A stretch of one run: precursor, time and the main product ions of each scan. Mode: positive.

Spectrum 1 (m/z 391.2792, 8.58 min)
71.0548: 57 / 113.0264: 269 / 148.9496: 800 / 166.9559: 177 / 260.9716: 264 / 279.0940: 999 / 373.0817: 45

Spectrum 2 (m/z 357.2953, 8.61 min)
105.0320: 76 / 115.0375: 464 / 133.0469: 22 / 185.0090: 67 / 203.0195: 56 / 227.9221: 230 / 237.9178: 66 / 267.9639: 326
276.8127: 43 / 287.0029: 97 / 287.1155: 24 / 297.1347: 44 / 298.8421: 47 / 315.1433: 46 / 316.8539: 999 / 317.8555: 41
326.8488: 202 / 357.2904: 37

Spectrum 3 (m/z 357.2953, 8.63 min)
115.0072: 311 / 133.0245: 192 / 227.1464: 169 / 243.7404: 25 / 245.1602: 999 / 297.0904: 154 / 301.1343: 21 / 313.0693: 24
315.0875: 39 / 316.0465: 23 / 339.1212: 112 / 340.0696: 76 / 341.0193: 26

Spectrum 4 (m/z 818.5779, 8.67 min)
577.3750: 24 / 590.8420: 23 / 631.9232: 20 / 633.5812: 999 / 653.5100: 21 / 729.4187: 110 / 731.5049: 129 / 765.3483: 29
779.9722: 24 / 782.3033: 35 / 783.4609: 314 / 798.3593: 27 / 800.5032: 43 / 801.4093: 51 / 802.1093: 24

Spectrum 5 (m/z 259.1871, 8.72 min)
129.0294: 359 / 135.1059: 111 / 139.1061: 33 / 146.9540: 999 / 159.0479: 79 / 161.1575: 45 / 175.0198: 57 / 176.9452: 34
181.9109: 40 / 184.1413: 32 / 185.1253: 37 / 187.0026: 77 / 197.0945: 90 / 199.0962: 48 / 200.8619: 31 / 215.0194: 95
217.8590: 42 / 229.1453: 31 / 231.1422: 42 / 241.0824: 788 / 242.1767: 366 / 245.2661: 58

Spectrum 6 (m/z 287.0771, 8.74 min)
169.0911: 21 / 171.1586: 28 / 175.1018: 28 / 177.0451: 999 / 223.1550: 24 / 227.1318: 74 / 229.2717: 25 / 231.2070: 45
241.2587: 25 / 243.1281: 52 / 245.0286: 30 / 269.2491: 244 / 270.2624: 68

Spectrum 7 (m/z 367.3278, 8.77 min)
175.1498: 72 / 233.2593: 24 / 247.1353: 32 / 279.1863: 20 / 308.9468: 874 / 309.8341: 79 / 321.3548: 31 / 323.9774: 34
331.1909: 31 / 335.1270: 138 / 339.9564: 324 / 340.7870: 38 / 349.2512: 999 / 350.3619: 161

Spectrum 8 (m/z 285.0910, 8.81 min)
134.1688: 30 / 141.0539: 60 / 149.1844: 59 / 160.8833: 33 / 186.9710: 125 / 201.1960: 70 / 203.1895: 35 / 211.2169: 95
225.0468: 401 / 227.0449: 38 / 229.0566: 309 / 235.2680: 33 / 238.1756: 73 / 239.2118: 532 / 241.2024: 208 / 242.1367: 44
243.2225: 173 / 249.0856: 100 / 255.0739: 44 / 267.1420: 999 / 268.1870: 342 / 269.1604: 85

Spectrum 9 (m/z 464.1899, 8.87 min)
134.0303: 208 / 150.0229: 140 / 163.1428: 185 / 168.9165: 161 / 171.1355: 999 / 193.9848: 181 / 195.8948: 161 / 201.1384: 180
374.2385: 168 / 391.0984: 469 / 408.0955: 235 / 421.1066: 169 / 442.1130: 176 / 442.7657: 180

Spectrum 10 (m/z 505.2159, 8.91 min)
195.0794: 130 / 282.8996: 141 / 329.2987: 182 / 365.4202: 181 / 369.1843: 215 / 372.1171: 158 / 391.7267: 131 / 405.1112: 125
412.9085: 132 / 417.0836: 129 / 420.7905: 150 / 433.1424: 166 / 444.8705: 595 / 447.0767: 358 / 449.1894: 170 / 461.0214: 250
463.9435: 246 / 473.2603: 198 / 478.1209: 216 / 487.3072: 999 / 488.3140: 853 / 496.5096: 396

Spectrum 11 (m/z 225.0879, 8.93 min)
105.0335: 176 / 111.0795: 75 / 121.1001: 31 / 123.1073: 89 / 140.9565: 22 / 147.0517: 24 / 156.1014: 21 / 161.1188: 45
165.0541: 170 / 166.1723: 27 / 167.9236: 63 / 179.2071: 150 / 189.2069: 161 / 193.1237: 60 / 197.1242: 149 / 207.1007: 999
208.1070: 39 / 208.9308: 50

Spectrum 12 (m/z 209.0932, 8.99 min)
121.1270: 24 / 122.9438: 22 / 131.0283: 141 / 133.0021: 94 / 135.0688: 63 / 137.0723: 22 / 149.1259: 106 / 151.1066: 87
153.0251: 89 / 163.1093: 90 / 165.1361: 39 / 167.0279: 88 / 168.0912: 69 / 177.1345: 112 / 181.0167: 62 / 191.0676: 999
192.9903: 23

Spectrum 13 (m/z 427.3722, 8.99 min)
101.0584: 498 / 111.0426: 999 / 129.0529: 674 / 147.0629: 64 / 269.2076: 54 / 318.8502: 41 / 346.3139: 24 / 409.2239: 114

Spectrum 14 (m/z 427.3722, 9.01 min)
129.0527: 117 / 141.0994: 24 / 269.1218: 999 / 287.1695: 245 / 367.2020: 37 / 409.1242: 71 / 410.1268: 50

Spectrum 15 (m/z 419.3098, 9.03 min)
71.0790: 66 / 123.1217: 23 / 127.0901: 589 / 149.0269: 181 / 265.2595: 31 / 271.1358: 48 / 275.0606: 999 / 289.0617: 21
293.2230: 362 / 297.3015: 102 / 356.1246: 29 / 359.1540: 65 / 359.9774: 23 / 361.3241: 42 / 378.2976: 21 / 382.2557: 23
401.1483: 177 / 402.0988: 112 / 403.3662: 24 / 410.3762: 34

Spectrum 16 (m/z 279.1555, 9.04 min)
95.0844: 198 / 105.0322: 435 / 109.1000: 277 / 111.1512: 163 / 121.0991: 194 / 123.1150: 188 / 133.0999: 161 / 137.0943: 160
137.1303: 191 / 149.0210: 999 / 157.0636: 209 / 179.0319: 228 / 219.1718: 125 / 233.0808: 155 / 237.1802: 174 / 243.2082: 168
255.9097: 209 / 261.0870: 184 / 261.1379: 265 / 261.1794: 330 / 261.2171: 379 / 269.9361: 135

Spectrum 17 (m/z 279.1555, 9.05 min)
95.0599: 29 / 109.0938: 35 / 137.1809: 30 / 148.9804: 216 / 151.0476: 27 / 165.0893: 46 / 167.0473: 169 / 169.1840: 25
177.1541: 52 / 191.1541: 57 / 197.0520: 26 / 202.8466: 36 / 204.9857: 999 / 219.0731: 94 / 233.1658: 66 / 235.0491: 39
235.9284: 41 / 237.1677: 60 / 238.0442: 49 / 243.2242: 78 / 251.1019: 76 / 261.1313: 630

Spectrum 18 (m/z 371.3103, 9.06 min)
93.0088: 47 / 95.0061: 21 / 101.0585: 164 / 105.0321: 54 / 111.0427: 272 / 116.9665: 452 / 118.9818: 28 / 120.9806: 25
129.0529: 168 / 138.9910: 75 / 184.8523: 22 / 195.0332: 999 / 266.9967: 32 / 268.2599: 245 / 268.9464: 69 / 279.9535: 22
285.0059: 216 / 299.0555: 24 / 310.9931: 40 / 355.0647: 37 / 361.9564: 42

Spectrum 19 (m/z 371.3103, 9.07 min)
111.0663: 41 / 128.9794: 203 / 146.9928: 204 / 195.0598: 20 / 241.0995: 271 / 259.1184: 999 / 268.2588: 175 / 283.3229: 23
311.0746: 26 / 329.0988: 95 / 353.0829: 96 / 354.1642: 50 / 355.0631: 961

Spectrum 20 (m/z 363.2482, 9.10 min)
99.0844: 293 / 149.0116: 164 / 195.1213: 22 / 245.1898: 53 / 247.0013: 999 / 261.0674: 30 / 265.1905: 166 / 303.1489: 69
327.1321: 35 / 335.3319: 49 / 336.9435: 26 / 345.2307: 250 / 346.1918: 107

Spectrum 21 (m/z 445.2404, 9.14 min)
195.0634: 76 / 220.1805: 73 / 308.1263: 94 / 312.3073: 65 / 337.1337: 74 / 341.1272: 125 / 359.9461: 174 / 362.6776: 126
363.4341: 55 / 366.2265: 77 / 371.3987: 113 / 384.0228: 53 / 385.2171: 254 / 387.0453: 144 / 395.2368: 61 / 402.1949: 164
402.8973: 79 / 403.9354: 59 / 409.4489: 213 / 427.2370: 830 / 429.1323: 999 / 436.9878: 149

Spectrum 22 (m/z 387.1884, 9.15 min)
175.0131: 164 / 231.0749: 91 / 275.0643: 105 / 331.1263: 999 / 387.1882: 76

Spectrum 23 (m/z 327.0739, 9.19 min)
105.0176: 432 / 135.0410: 21 / 175.0654: 78 / 177.1497: 20 / 205.1294: 263 / 206.1483: 48 / 207.1524: 64 / 220.9758: 30
223.0926: 297 / 251.0381: 999 / 253.1619: 74 / 255.3042: 29 / 267.0691: 144 / 269.1383: 23 / 281.1842: 35 / 282.9787: 20
285.9760: 31 / 291.2929: 32 / 295.2967: 31 / 309.2222: 149 / 310.2263: 52

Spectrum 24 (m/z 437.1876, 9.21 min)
95.0636: 7 / 98.9830: 335 / 100.9872: 10 / 135.9752: 7 / 210.1822: 18 / 210.9469: 47 / 212.9431: 40 / 226.0996: 8
227.2077: 13 / 252.1689: 8 / 303.1151: 21 / 369.7518: 7 / 437.1870: 999

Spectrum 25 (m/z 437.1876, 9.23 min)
124.1327: 57 / 210.1549: 52 / 212.9170: 83 / 289.1812: 44 / 303.1057: 55 / 317.2186: 52 / 321.1902: 58 / 322.8772: 999
324.8820: 992 / 327.0102: 155 / 351.1952: 57 / 359.0049: 51 / 377.1779: 247 / 379.2195: 126 / 381.3480: 102 / 392.1378: 63
401.1890: 107 / 402.3652: 72 / 409.1885: 109 / 419.3181: 468 / 420.2101: 111 / 428.2180: 59

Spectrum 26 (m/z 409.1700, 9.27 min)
123.0568: 55 / 247.2697: 61 / 265.1976: 75 / 279.2008: 65 / 294.7097: 129 / 296.2222: 65 / 304.6993: 75 / 321.1367: 71
346.0247: 73 / 349.2099: 132 / 351.1194: 147 / 358.2955: 61 / 360.3963: 93 / 363.2201: 201 / 365.4176: 174 / 367.9724: 84
368.8903: 66 / 373.1519: 166 / 374.1617: 76 / 391.1287: 999 / 392.3161: 457 / 400.6661: 99

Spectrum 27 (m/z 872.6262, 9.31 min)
588.2815: 31 / 687.6604: 999 / 774.6519: 23 / 785.6176: 150 / 802.2916: 21 / 854.4871: 36

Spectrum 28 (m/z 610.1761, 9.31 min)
147.1148: 127 / 149.0428: 44 / 163.0132: 73 / 189.1609: 26 / 221.0807: 42 / 222.0818: 26 / 239.0430: 69 / 260.9893: 35
281.0476: 24 / 285.0059: 57 / 286.0052: 46 / 295.1053: 45 / 299.0589: 25 / 300.0583: 22 / 355.0650: 99 / 356.0657: 157
392.9844: 66 / 422.9945: 999 / 499.0251: 98 / 525.0746: 33 / 555.0863: 795

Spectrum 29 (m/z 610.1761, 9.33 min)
355.0915: 123 / 356.0515: 180 / 423.0575: 23 / 555.0934: 999 / 578.2322: 21

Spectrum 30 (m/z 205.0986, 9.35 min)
108.0866: 79 / 125.0155: 108 / 130.9808: 277 / 135.0924: 332 / 143.0267: 133 / 144.9955: 168 / 149.0733: 999 / 163.1684: 492
164.0663: 958 / 187.0958: 836 / 198.0264: 117 / 200.0666: 281 / 202.2535: 237

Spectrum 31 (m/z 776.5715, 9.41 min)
387.3545: 34 / 458.0581: 22 / 516.5281: 23 / 538.3765: 39 / 549.3207: 30 / 560.3334: 39 / 589.8060: 26 / 591.5859: 999
606.0277: 29 / 609.6487: 45 / 622.4568: 44 / 633.8617: 27 / 639.6389: 24 / 661.8654: 39 / 665.2888: 28 / 692.0471: 26
698.2942: 27 / 722.2637: 20 / 733.6914: 37 / 734.3293: 24 / 759.3986: 160 / 774.9771: 30

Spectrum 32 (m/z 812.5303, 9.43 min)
207.9081: 925 / 454.1733: 78 / 546.3870: 33 / 605.4810: 877 / 606.7792: 31 / 627.5482: 656 / 628.3108: 26 / 645.6708: 59
714.7003: 346 / 725.6002: 999 / 726.2448: 30 / 795.0273: 84

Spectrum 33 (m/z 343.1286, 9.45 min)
105.0297: 342 / 221.0898: 229 / 223.0378: 908 / 231.1281: 39 / 240.2166: 999 / 243.1297: 39 / 249.1287: 34 / 325.2687: 50

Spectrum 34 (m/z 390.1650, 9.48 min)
105.0328: 35 / 128.9522: 24 / 149.0342: 84 / 161.0339: 160 / 175.0136: 45 / 179.0442: 23 / 205.0989: 25 / 227.0428: 44
239.0427: 71 / 259.0085: 45 / 297.1200: 27 / 333.1305: 50 / 334.1339: 156 / 335.0394: 999

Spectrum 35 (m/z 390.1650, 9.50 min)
167.0641: 23 / 304.9645: 49 / 325.1328: 238 / 327.2899: 25 / 329.2146: 97 / 330.2250: 31 / 332.0684: 33 / 333.2917: 120
334.0882: 116 / 335.0111: 38 / 345.2937: 27 / 345.9594: 23 / 355.2673: 43 / 372.1440: 999 / 373.1522: 403

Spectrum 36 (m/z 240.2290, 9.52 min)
59.0363: 49 / 81.9442: 46 / 90.0536: 81 / 105.0809: 158 / 124.0104: 44 / 127.0197: 57 / 133.1293: 84 / 162.0612: 65
168.0515: 95 / 179.1151: 160 / 180.0572: 145 / 181.1239: 338 / 198.2431: 71 / 198.8955: 261 / 200.0471: 51 / 204.2361: 283
222.1740: 999 / 223.1852: 999 / 223.8784: 31 / 231.9584: 104

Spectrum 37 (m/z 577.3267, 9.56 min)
185.0685: 48 / 265.2362: 17 / 415.2654: 649 / 416.2598: 162 / 481.0473: 14 / 517.1248: 21 / 519.3452: 75 / 520.2382: 16
559.5409: 32 / 560.4111: 45 / 569.1923: 18 / 577.3349: 999

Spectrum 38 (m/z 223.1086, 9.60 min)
91.0532: 19 / 105.0322: 509 / 117.0684: 112 / 121.0633: 16 / 145.0628: 544 / 164.9554: 11 / 179.0831: 14 / 190.0750: 22
195.1142: 21 / 203.0828: 29 / 204.0905: 39 / 205.0983: 446 / 223.1086: 999

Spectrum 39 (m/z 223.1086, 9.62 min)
105.0636: 114 / 108.0165: 27 / 117.0839: 75 / 123.1012: 32 / 133.1576: 63 / 135.0975: 49 / 139.0474: 49 / 145.0083: 210
147.1277: 40 / 149.0835: 105 / 162.9945: 22 / 177.0177: 659 / 179.0395: 83 / 179.9375: 27 / 181.1161: 63 / 193.1754: 23
194.1093: 40 / 195.1174: 167 / 198.9391: 20 / 205.1322: 999 / 207.0691: 240 / 209.8789: 21

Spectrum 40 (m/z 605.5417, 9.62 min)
93.0687: 165 / 95.0844: 999 / 97.0999: 529 / 107.0841: 158 / 109.0998: 712 / 111.1154: 318 / 121.0996: 469 / 123.1152: 313
135.1149: 426 / 137.1308: 121 / 149.1304: 170 / 151.1459: 66 / 153.1253: 61 / 163.1458: 57 / 165.1625: 50 / 169.8058: 31
177.1628: 33 / 247.2393: 68 / 265.2481: 119 / 412.4480: 30 / 570.1980: 30 / 605.5401: 208

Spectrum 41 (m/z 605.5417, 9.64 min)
247.2281: 205 / 249.2261: 198 / 265.2017: 999 / 267.1946: 219 / 321.1810: 294 / 440.8248: 271 / 485.2842: 149 / 494.3259: 308
506.7029: 233 / 529.3167: 182 / 532.3522: 161 / 533.5222: 159 / 545.4125: 478 / 546.2628: 182 / 547.2696: 342 / 548.0551: 273
557.3311: 171 / 561.2319: 324 / 562.3320: 205 / 587.3373: 586 / 588.1787: 552 / 589.0446: 173

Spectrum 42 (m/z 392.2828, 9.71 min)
124.9779: 26 / 148.9338: 33 / 149.0212: 999 / 150.0246: 524 / 161.0345: 72 / 162.0383: 31 / 167.0316: 70 / 168.0340: 46
193.1000: 34 / 218.8247: 27 / 240.0454: 35 / 293.8355: 33 / 335.0402: 257 / 336.0432: 737 / 337.0196: 226 / 386.9789: 28

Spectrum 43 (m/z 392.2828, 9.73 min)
113.0881: 364 / 114.1294: 134 / 148.8972: 999 / 149.9354: 348 / 167.0229: 145 / 168.0429: 69 / 193.1183: 44 / 261.0255: 153
262.0726: 240 / 279.0916: 593 / 280.1033: 871 / 329.1938: 39 / 332.1148: 57 / 334.1721: 45 / 336.0009: 80 / 337.0042: 120
347.9620: 41 / 350.9131: 27 / 360.3762: 31 / 374.2341: 264 / 375.2087: 170 / 383.7011: 75

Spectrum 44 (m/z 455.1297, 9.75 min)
250.0019: 187 / 315.2280: 105 / 325.1370: 133 / 353.3645: 97 / 357.1332: 133 / 367.1448: 247 / 370.2380: 178 / 375.2336: 559
391.2996: 199 / 393.1827: 115 / 395.4038: 342 / 399.3698: 98 / 409.0380: 120 / 410.4359: 185 / 411.4245: 140 / 413.1862: 134
423.2108: 181 / 436.3928: 390 / 437.3668: 999 / 438.0903: 204 / 443.9562: 235 / 445.7501: 135

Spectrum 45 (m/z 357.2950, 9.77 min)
113.1484: 61 / 115.0476: 355 / 132.9506: 191 / 181.0069: 24 / 221.1247: 25 / 227.0853: 210 / 235.1819: 50 / 237.1427: 25
243.1334: 49 / 245.0785: 999 / 247.1767: 30 / 249.1500: 24 / 269.0231: 49 / 297.1503: 22 / 304.1829: 27 / 311.1604: 60
313.1190: 48 / 321.1870: 31 / 322.3061: 23 / 339.1652: 381 / 340.3583: 39 / 341.1572: 25

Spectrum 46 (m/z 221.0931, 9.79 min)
91.0519: 31 / 109.0863: 24 / 129.0939: 66 / 137.1052: 59 / 139.0779: 23 / 143.0540: 104 / 146.9097: 42 / 149.0103: 28
151.0688: 31 / 152.1922: 47 / 160.9677: 87 / 165.0444: 214 / 175.2269: 54 / 175.9896: 29 / 177.1566: 78 / 179.0135: 88
179.9164: 63 / 185.0368: 36 / 193.1028: 591 / 201.0492: 98 / 203.0528: 999 / 206.1954: 21

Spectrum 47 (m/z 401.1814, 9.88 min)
105.0319: 209 / 149.1298: 204 / 198.0567: 193 / 201.1101: 282 / 206.2080: 159 / 209.9913: 157 / 229.1968: 158 / 253.1897: 194
311.2904: 210 / 312.2865: 206 / 361.9583: 999 / 365.3134: 380 / 383.3250: 802

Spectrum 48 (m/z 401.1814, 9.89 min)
213.0868: 66 / 215.2017: 76 / 217.0944: 79 / 228.1399: 85 / 245.1443: 73 / 256.1921: 89 / 257.1536: 114 / 264.9188: 105
275.2229: 64 / 301.2865: 112 / 311.2558: 70 / 312.2408: 92 / 316.2628: 103 / 341.0671: 163 / 343.1720: 67 / 345.1217: 123
358.9161: 83 / 365.2889: 324 / 383.1997: 999 / 384.1567: 177 / 392.7033: 131 / 393.3637: 80

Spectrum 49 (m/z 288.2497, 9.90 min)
106.0849: 999 / 177.0649: 50 / 178.0683: 147 / 227.1971: 370 / 270.2390: 49 / 288.2491: 219

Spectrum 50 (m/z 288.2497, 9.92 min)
88.1183: 86 / 106.0605: 999 / 223.9962: 25 / 226.0472: 22 / 227.1421: 543 / 229.1569: 21 / 252.2512: 26 / 253.1562: 27
270.1324: 331 / 271.1618: 159

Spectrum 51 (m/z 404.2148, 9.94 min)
205.0760: 83 / 221.0015: 74 / 269.1474: 127 / 297.2146: 79 / 298.1981: 71 / 305.1863: 92 / 307.0407: 75 / 319.0406: 115
319.8964: 107 / 323.0656: 64 / 341.1385: 279 / 343.9529: 155 / 347.9930: 84 / 349.1724: 102 / 358.1320: 84 / 359.0647: 119
360.0461: 123 / 369.0989: 193 / 386.1792: 470 / 387.2558: 999 / 395.9934: 472 / 402.3990: 75

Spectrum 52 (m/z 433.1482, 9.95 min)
98.9831: 474 / 147.1150: 35 / 189.1610: 10 / 208.9504: 132 / 210.9473: 175 / 212.9440: 20 / 215.1394: 11 / 223.0490: 17
244.9942: 71 / 279.1103: 18 / 320.9151: 35 / 321.0242: 40 / 322.9122: 25 / 332.1294: 10 / 377.0868: 83 / 388.1912: 17
433.1485: 999

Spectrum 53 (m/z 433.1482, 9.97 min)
208.9566: 50 / 210.8942: 49 / 223.1046: 21 / 244.9658: 40 / 279.0555: 89 / 318.9444: 109 / 320.8799: 999 / 322.8610: 664
335.1423: 35 / 373.0881: 20 / 377.0667: 241 / 387.2947: 21 / 388.2099: 133 / 415.1537: 37 / 416.2268: 25

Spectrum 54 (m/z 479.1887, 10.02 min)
111.0192: 40 / 161.0341: 55 / 163.0494: 192 / 165.0652: 22 / 179.0442: 224 / 181.0231: 101 / 193.0593: 323 / 231.0706: 20
245.0906: 32 / 252.0899: 17 / 273.0256: 22 / 283.1049: 54 / 313.1156: 177 / 341.2578: 18 / 367.0650: 34 / 369.1775: 377
395.0858: 61 / 423.1267: 799 / 447.1610: 39 / 479.1883: 999

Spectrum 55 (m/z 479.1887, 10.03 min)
193.0390: 45 / 369.1416: 70 / 417.2835: 20 / 419.1733: 24 / 421.0038: 37 / 422.4646: 44 / 423.1249: 999 / 424.0246: 40
434.9303: 48 / 438.1535: 25 / 447.2144: 75 / 461.2344: 124 / 462.2422: 188 / 470.8640: 28

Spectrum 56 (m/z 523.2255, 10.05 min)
325.2199: 53 / 385.3632: 77 / 404.3339: 45 / 411.3095: 45 / 423.3171: 50 / 432.3329: 42 / 434.4803: 77 / 437.9349: 75
439.1213: 47 / 447.2853: 45 / 449.2488: 44 / 460.1065: 59 / 461.2136: 62 / 462.1698: 85 / 463.1234: 365 / 463.9455: 71
465.1948: 178 / 479.7142: 58 / 488.2793: 64 / 505.1404: 999 / 506.2047: 243 / 507.1332: 121

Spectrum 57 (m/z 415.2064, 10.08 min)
119.0710: 999 / 127.0314: 37 / 133.1409: 73 / 227.2317: 47 / 259.1469: 28 / 270.2438: 34 / 277.1602: 85 / 279.1880: 51
287.9984: 38 / 295.1702: 309 / 327.1743: 47 / 330.1877: 28 / 338.3574: 34 / 352.2476: 48 / 354.2479: 104 / 355.2912: 49
357.0990: 29 / 371.0883: 55 / 379.2684: 56 / 397.2050: 363 / 398.2820: 58 / 406.2674: 80

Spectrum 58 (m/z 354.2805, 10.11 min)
103.0622: 849 / 175.0385: 999 / 337.0728: 667

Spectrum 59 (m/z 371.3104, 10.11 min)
93.0092: 37 / 95.0060: 29 / 101.0585: 175 / 105.0321: 158 / 111.0427: 385 / 116.9665: 237 / 129.0530: 309 / 138.9907: 27
147.0634: 52 / 191.0824: 46 / 195.0333: 999 / 196.0364: 29 / 205.0979: 45 / 233.0925: 34 / 266.9975: 28 / 268.2598: 250
268.9466: 66 / 285.0061: 208 / 310.9929: 57 / 329.0031: 48 / 355.0652: 130 / 361.9574: 45

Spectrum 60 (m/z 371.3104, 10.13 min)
111.0442: 29 / 129.0428: 193 / 147.0051: 222 / 241.1161: 326 / 249.1589: 27 / 251.1905: 28 / 259.1675: 999 / 268.2332: 186
295.2438: 22 / 310.9506: 22 / 329.1231: 85 / 353.1664: 172 / 355.0269: 849

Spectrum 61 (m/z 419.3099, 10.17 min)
127.1300: 539 / 148.9776: 192 / 273.2370: 24 / 274.0542: 37 / 275.1630: 999 / 275.9424: 22 / 293.1813: 511 / 297.0697: 36
334.9926: 37 / 341.4086: 25 / 358.1821: 27 / 359.1122: 80 / 360.1135: 29 / 361.1977: 36 / 363.1968: 66 / 364.2258: 23
376.0078: 32 / 384.3091: 24 / 388.2634: 31 / 392.0371: 28 / 401.1483: 288 / 402.2338: 67

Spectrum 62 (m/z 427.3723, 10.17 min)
101.0584: 560 / 111.0425: 999 / 129.0528: 582 / 147.0626: 71 / 188.1147: 20 / 234.0913: 20 / 261.1437: 21 / 269.2063: 30
318.8547: 30 / 362.3167: 20 / 409.2229: 81

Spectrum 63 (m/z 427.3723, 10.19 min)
111.0320: 36 / 128.9659: 126 / 269.1410: 999 / 287.1604: 282 / 367.2139: 32 / 409.2214: 58 / 410.2608: 32

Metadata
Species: Homo sapiens
Acquired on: LTQ Orbitrap Velos
Material: cultured lung cells, lipid extract
Strain: Calu-3
Method: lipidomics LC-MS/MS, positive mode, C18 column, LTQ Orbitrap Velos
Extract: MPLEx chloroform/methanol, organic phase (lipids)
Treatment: mock infection
Time: 24 h
Dataset: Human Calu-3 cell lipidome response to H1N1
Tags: omics, lipidomics, H7N9
